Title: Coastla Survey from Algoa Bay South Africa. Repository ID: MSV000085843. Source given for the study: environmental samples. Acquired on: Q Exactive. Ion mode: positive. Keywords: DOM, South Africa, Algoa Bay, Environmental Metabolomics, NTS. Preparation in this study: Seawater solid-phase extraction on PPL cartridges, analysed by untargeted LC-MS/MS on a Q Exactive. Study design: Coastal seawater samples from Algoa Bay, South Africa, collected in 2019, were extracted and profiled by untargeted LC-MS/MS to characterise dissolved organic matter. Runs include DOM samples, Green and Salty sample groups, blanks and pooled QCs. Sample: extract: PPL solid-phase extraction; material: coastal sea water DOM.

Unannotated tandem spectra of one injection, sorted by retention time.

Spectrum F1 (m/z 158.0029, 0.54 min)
mz,intensity
78.998,26
97.008,56
106.992,99
111.968,3
125.003,100
130.008,2
148.018,1
158.003,3

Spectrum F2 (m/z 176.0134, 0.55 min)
mz,intensity
78.998,11
97.008,33
106.992,72
120.024,1
125.003,100
130.008,3
130.017,1
141.001,1
148.018,3
150.007,2
158.003,30
176.013,9

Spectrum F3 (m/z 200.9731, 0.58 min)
mz,intensity
82.014,4
86.993,8
100.025,24
101.026,5
102.022,6
105.004,14
107.001,5
110.009,13
111.010,4
112.006,5
113.964,27
115.979,4
118.035,4
128.019,100
129.020,21
130.017,43
131.974,25
136.997,7
141.958,12
146.030,10
147.002,3
147.032,3
148.028,3
149.985,5
155.007,5
156.007,4
159.969,13
160.046,4
164.983,3
174.976,7
177.979,12
185.985,6
186.984,58
190.989,8
195.989,8
197.992,12

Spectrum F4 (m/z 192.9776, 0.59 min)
mz,intensity
80.948,2
82.014,2
83.015,3
86.993,2
87.994,3
92.901,2
100.025,7
101.025,14
105.004,3
106.004,6
107.960,2
110.009,4
111.010,10
118.035,1
119.036,3
128.019,35
129.020,100
133.927,5
146.030,4
147.031,11
151.937,13
152.036,3
169.948,2
192.977,14

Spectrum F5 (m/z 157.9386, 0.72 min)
mz,intensity
78.998,20
84.081,1
84.960,26
97.008,55
98.097,5
100.076,2
102.971,6
106.992,89
111.969,2
114.092,1
120.024,1
120.981,3
125.003,100
126.103,1
130.008,2
140.107,3
140.144,2
148.018,1

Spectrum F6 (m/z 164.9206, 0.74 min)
mz,intensity
75.045,2
82.014,3
83.015,6
91.904,1
100.025,14
101.026,36
105.004,1
118.035,3
118.992,1
119.019,6
119.036,8
120.081,1
124.024,1
124.042,2
124.087,31
125.070,1
137.012,4
137.029,1
142.035,7
148.076,2
155.022,1
160.046,1
164.920,100

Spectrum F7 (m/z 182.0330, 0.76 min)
mz,intensity
80.949,2
82.945,2
99.980,8
112.967,8
117.947,1
117.991,100
124.087,1
130.977,2
135.956,1
136.001,52
140.962,2
141.006,9
158.972,2
159.017,5
163.938,1

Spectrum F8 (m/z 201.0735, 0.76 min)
mz,intensity
80.948,62
82.945,100
107.041,1
113.964,3
118.035,2
118.880,3
131.974,3
136.001,1
136.995,1
137.004,1
141.958,1
146.030,9
155.006,1
156.103,1
159.936,3
159.969,1
160.046,1
177.946,2
183.059,2
183.112,1
201.073,54

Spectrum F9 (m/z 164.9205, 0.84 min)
mz,intensity
75.045,4
82.015,1
82.066,1
83.015,4
100.025,10
101.025,23
105.004,1
118.035,2
118.992,2
119.019,9
119.036,6
120.081,2
124.024,1
124.042,1
124.087,100
125.071,2
137.012,6
142.035,8
148.076,1
155.022,1
164.920,81

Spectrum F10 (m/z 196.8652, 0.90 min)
mz,intensity
80.948,100
82.945,5
90.977,14
128.019,4
136.087,1
137.090,2
137.107,1
153.089,1
165.086,2
179.081,2
179.118,2

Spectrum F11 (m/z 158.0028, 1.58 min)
mz,intensity
78.998,20
97.008,56
98.060,2
106.992,86
111.969,3
112.076,1
125.003,100
130.008,2
140.070,1
140.143,3
148.018,1
158.003,3

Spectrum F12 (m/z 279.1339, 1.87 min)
mz,intensity
83.050,2
84.082,2
95.050,3
98.060,2
107.086,2
109.065,2
116.071,4
119.086,2
120.081,2
123.081,2
133.101,2
136.076,2
140.071,4
146.061,3
149.023,6
152.071,2
163.087,2
173.097,3
179.082,3
193.097,2
201.034,2
202.108,3
215.084,2
215.105,2
215.142,2
219.058,4
219.114,3
233.131,5
235.144,3
243.114,4
247.109,3
261.087,4
261.124,19
261.147,2
262.108,3
279.136,100

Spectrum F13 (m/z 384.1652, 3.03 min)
mz,intensity
83.050,19
85.029,23
97.065,14
99.044,37
109.065,17
111.044,18
113.060,15
125.060,19
143.070,26
147.080,15
173.096,20
201.091,16
215.106,20
229.122,17
241.122,16
243.101,22
257.117,28
275.128,18
285.112,30
287.127,15
289.106,16
303.123,39
313.107,18
313.142,14
321.097,21
321.135,31
331.117,53
331.154,22
349.093,16
349.129,100
349.165,14
366.116,16
366.160,17
367.100,20
367.140,93
384.171,97

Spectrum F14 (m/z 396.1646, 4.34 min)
mz,intensity
173.096,11
187.112,11
199.112,15
211.112,14
213.127,11
227.107,15
229.122,13
241.123,13
243.139,12
245.118,14
255.102,15
269.118,18
269.152,13
271.133,16
273.112,14
287.128,23
297.112,16
297.148,21
299.128,11
301.107,17
315.122,40
315.159,28
319.119,13
325.144,16
333.134,47
333.170,12
343.117,35
343.154,35
360.145,12
361.128,78
361.166,47
378.154,25
378.194,14
379.139,100
379.177,34
396.159,50

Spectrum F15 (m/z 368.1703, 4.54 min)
mz,intensity
157.101,11
171.116,12
173.096,14
175.112,10
187.112,11
189.090,10
199.112,13
203.106,11
217.122,14
227.107,19
229.122,12
231.102,10
231.138,11
241.122,17
243.138,16
245.117,17
259.133,21
269.117,21
269.152,13
273.112,17
287.128,41
287.164,13
289.144,11
291.075,14
291.122,14
305.102,10
305.139,47
315.123,44
315.159,22
332.153,14
333.133,98
333.170,30
350.162,20
351.144,100
351.181,17
368.174,50

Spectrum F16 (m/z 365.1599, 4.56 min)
mz,intensity
109.065,13
119.086,14
123.081,12
135.081,11
145.101,11
157.101,15
161.096,14
163.075,11
171.117,13
173.096,12
175.075,11
175.111,12
187.112,16
189.091,11
199.112,13
203.106,11
213.127,14
217.121,11
227.106,11
231.137,13
241.122,20
245.116,14
255.138,17
259.131,15
283.133,17
287.129,15
301.110,14
301.144,26
319.156,17
329.139,26
329.177,13
333.144,18
347.115,20
347.153,40
348.143,21
365.165,100

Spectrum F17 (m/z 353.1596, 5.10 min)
mz,intensity
93.070,21
95.050,22
107.086,22
109.065,32
119.086,26
121.101,20
123.080,25
125.060,19
133.101,20
135.080,26
145.101,21
151.075,24
161.096,19
163.075,20
173.096,23
175.075,20
187.112,27
189.090,20
191.106,22
201.127,26
215.107,26
229.122,37
243.138,24
247.132,27
257.118,22
271.133,32
275.129,32
289.144,34
299.128,21
307.155,26
317.138,44
317.175,26
318.139,25
335.150,59
336.148,38
353.157,100

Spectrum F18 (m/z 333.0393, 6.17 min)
mz,intensity
93.070,2
107.086,2
119.086,3
135.080,2
139.012,4
141.028,4
145.101,2
157.101,3
161.096,2
162.970,3
171.117,2
174.970,12
176.986,22
178.023,5
187.112,3
199.112,2
204.981,3
205.034,16
206.996,56
213.127,3
215.997,3
227.107,3
227.143,2
241.121,3
243.008,6
255.138,3
269.118,2
269.153,5
273.149,3
287.128,2
287.164,5
297.148,3
301.118,6
315.123,4
315.159,8
333.040,100

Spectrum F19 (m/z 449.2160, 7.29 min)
mz,intensity
81.070,30
93.071,31
95.050,35
95.086,32
97.065,29
105.070,31
107.086,55
109.065,51
109.101,35
119.085,42
121.101,42
123.080,40
131.086,28
133.101,38
135.080,33
137.096,25
145.101,35
149.096,44
157.101,29
159.080,25
159.116,33
161.096,39
163.112,30
165.091,34
171.117,32
173.096,27
175.112,33
187.111,31
191.106,27
367.190,28
371.185,32
385.199,29
403.215,28
414.197,32
431.206,61
449.221,100

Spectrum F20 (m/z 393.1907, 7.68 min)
mz,intensity
81.070,27
93.070,28
95.086,28
105.070,25
107.086,37
109.065,31
109.102,30
119.086,34
121.101,30
123.081,32
131.086,23
133.101,36
135.080,34
145.101,33
149.096,31
157.101,29
161.096,34
171.117,24
173.096,28
175.112,26
187.112,24
189.091,24
227.142,26
255.138,24
269.154,27
287.164,25
297.148,25
315.159,37
329.175,33
347.185,34
357.168,27
357.206,28
375.180,55
375.218,24
376.180,24
393.187,100

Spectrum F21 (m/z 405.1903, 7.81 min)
mz,intensity
81.070,17
93.070,15
95.050,12
95.086,21
107.086,23
109.065,20
119.086,22
121.101,20
123.081,18
133.101,19
135.081,20
137.096,13
145.101,19
149.096,14
151.075,13
157.101,14
159.117,16
161.096,17
163.076,14
163.112,15
173.096,17
175.112,16
187.112,13
191.107,13
201.128,15
281.154,14
299.164,14
327.159,17
341.177,16
341.212,14
359.184,13
369.207,18
373.166,15
387.180,29
387.218,25
405.188,100

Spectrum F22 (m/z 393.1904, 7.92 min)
mz,intensity
81.070,27
93.070,28
95.086,35
107.086,38
109.065,37
109.102,27
119.086,38
121.101,43
123.081,33
133.102,35
135.081,32
139.075,25
145.101,31
149.096,35
157.101,23
159.117,29
161.096,26
171.116,25
173.096,28
173.132,25
175.112,28
191.107,26
213.128,24
231.138,23
255.138,24
269.154,28
315.159,34
329.175,35
347.187,38
357.168,26
357.207,28
361.164,31
375.179,56
375.217,40
376.180,26
393.186,100

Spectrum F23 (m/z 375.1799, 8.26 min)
mz,intensity
81.070,12
95.086,14
105.070,14
107.086,18
109.065,16
109.102,13
119.086,17
121.065,12
121.101,12
123.081,13
133.101,14
135.080,15
145.101,16
147.117,14
149.097,15
157.101,16
159.117,15
161.096,15
171.116,13
173.097,12
187.112,13
241.122,12
269.154,12
283.169,12
297.149,16
297.185,12
311.164,12
311.201,14
315.159,16
329.175,18
329.212,13
339.196,18
343.155,14
357.169,27
357.206,35
375.178,100

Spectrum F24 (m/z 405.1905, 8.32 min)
mz,intensity
81.071,18
93.070,17
95.050,17
95.086,22
105.070,21
107.086,28
109.065,23
109.101,21
119.086,26
121.101,25
123.081,20
131.085,17
133.101,23
135.080,23
137.096,17
145.101,22
147.117,18
149.096,19
151.076,16
157.101,17
159.117,21
161.096,25
163.076,15
171.117,17
173.096,18
175.112,19
187.112,18
327.159,17
341.211,18
345.169,18
359.184,16
369.206,22
373.159,17
387.172,29
387.222,33
405.188,100

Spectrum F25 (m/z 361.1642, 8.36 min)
mz,intensity
81.070,16
95.086,18
107.086,22
109.065,16
109.102,16
119.086,21
121.101,19
123.081,16
127.039,17
131.085,17
133.101,20
135.080,21
145.101,16
147.081,16
149.096,17
157.101,19
159.117,20
171.117,16
173.096,17
213.127,16
241.122,18
255.137,20
269.154,21
283.133,19
283.170,25
297.149,17
297.186,21
301.143,22
301.180,17
315.159,21
315.196,24
325.180,22
329.174,19
343.153,28
343.191,48
361.162,100

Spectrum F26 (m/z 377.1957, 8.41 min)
mz,intensity
81.071,23
93.070,20
95.086,28
105.070,23
107.086,35
109.065,23
109.101,23
119.086,32
121.101,29
123.081,23
133.101,26
135.080,28
145.101,25
149.096,25
151.075,20
157.101,24
159.117,26
161.096,24
171.117,22
173.096,22
215.107,19
225.163,19
239.143,19
257.154,21
271.169,24
281.154,20
285.149,20
287.016,43
299.164,43
313.180,33
317.175,21
331.190,34
345.169,31
359.185,51
359.222,26
377.194,100

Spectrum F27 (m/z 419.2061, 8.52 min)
mz,intensity
81.070,19
93.070,24
95.049,16
95.086,29
105.070,22
107.086,32
109.065,28
109.101,23
119.086,32
121.101,25
123.081,26
133.101,24
135.080,23
137.096,22
145.101,28
147.117,20
149.096,21
151.075,16
157.101,17
159.117,21
161.096,18
163.075,16
165.091,16
171.117,18
173.096,16
173.132,17
175.111,16
177.092,15
189.091,18
355.226,17
359.184,16
383.224,18
387.179,18
401.189,32
401.240,19
419.203,100

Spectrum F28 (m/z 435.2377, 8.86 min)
mz,intensity
81.071,64
93.070,54
95.049,51
95.086,68
105.070,46
107.086,81
109.065,48
109.102,53
113.060,92
119.086,62
121.065,46
121.101,77
123.081,58
133.101,80
135.081,53
135.117,45
145.101,68
147.117,54
149.096,51
157.101,48
159.080,43
159.117,62
161.096,88
163.075,47
163.112,43
171.116,49
173.096,61
173.133,50
175.112,90
187.112,52
201.128,49
203.143,55
215.143,100
297.184,84
315.196,56
417.229,45

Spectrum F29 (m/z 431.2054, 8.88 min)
mz,intensity
81.070,59
93.070,66
95.050,49
95.086,98
105.070,62
107.086,76
109.065,80
109.102,67
119.086,98
121.065,53
121.101,86
123.081,64
133.101,97
135.080,73
137.096,59
145.101,85
147.117,59
149.096,86
151.075,51
157.101,51
159.080,50
159.117,70
161.095,51
171.117,67
173.096,65
175.112,56
185.096,50
187.111,53
189.091,54
189.127,51
201.127,53
203.107,50
213.128,53
367.227,47
395.224,58
413.236,100

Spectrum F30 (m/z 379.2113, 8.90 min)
mz,intensity
81.070,60
93.070,69
95.086,82
105.070,58
107.086,81
109.065,50
109.101,71
111.081,51
119.086,98
121.101,78
123.081,66
133.101,72
135.081,69
145.101,65
147.080,48
147.117,47
149.096,50
151.075,45
157.101,48
159.117,49
161.096,57
163.112,45
171.116,47
173.096,50
175.111,67
177.091,47
255.140,45
283.169,68
301.143,45
301.180,74
315.196,51
329.175,66
343.190,68
347.185,56
361.200,78
379.215,100
